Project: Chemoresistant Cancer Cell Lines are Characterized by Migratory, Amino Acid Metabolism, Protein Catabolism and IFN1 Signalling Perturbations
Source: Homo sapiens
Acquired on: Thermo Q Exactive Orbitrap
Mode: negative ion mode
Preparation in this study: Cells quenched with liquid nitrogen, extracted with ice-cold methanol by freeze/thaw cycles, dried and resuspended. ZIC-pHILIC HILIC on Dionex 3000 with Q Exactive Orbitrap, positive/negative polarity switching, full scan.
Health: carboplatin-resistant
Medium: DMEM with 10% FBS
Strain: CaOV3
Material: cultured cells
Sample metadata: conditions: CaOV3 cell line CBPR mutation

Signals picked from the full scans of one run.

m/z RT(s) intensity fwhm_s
510.7070 936 7.2e5 5
499.7234 936 6.9e5 4
628.6848 936 6.7e5 5
704.6070 936 6.4e5 4
449.7418 936 6.2e5 6
282.8741 936 6.0e5 7
658.6484 936 5.9e5 9
420.7737 937 4.6e6 6
586.6933 937 2.9e6 6
478.7325 937 2.7e6 7
522.7186 937 2.2e6 6
588.6902 937 1.9e6 6
584.6967 937 1.8e6 6
580.6761 937 1.6e6 7
626.6839 937 1.3e6 5
413.7871 937 1.3e6 5
452.7490 937 1.3e6 5
451.7500 937 1.2e6 6
393.7908 937 1.2e6 6
450.7520 937 1.1e6 5
442.7655 937 1.1e6 4
418.7619 937 1.1e6 5
297.8831 937 1.0e6 6
241.9215 937 9.8e5 7
474.7527 937 8.3e5 5
533.7117 937 7.2e5 5
388.7863 937 7.1e5 4
446.7443 937 6.9e5 5
359.8066 937 6.7e5 5
468.7789 938 4.6e6 6
528.7345 938 4.3e6 5
462.7633 938 3.8e6 6
460.7670 938 3.2e6 6
520.7217 938 2.9e6 7
526.7371 938 2.6e6 6
464.7606 938 2.4e6 6
366.8083 938 2.2e6 7
508.7715 938 2.1e6 5
568.7254 938 2.0e6 5
530.7311 938 1.6e6 5
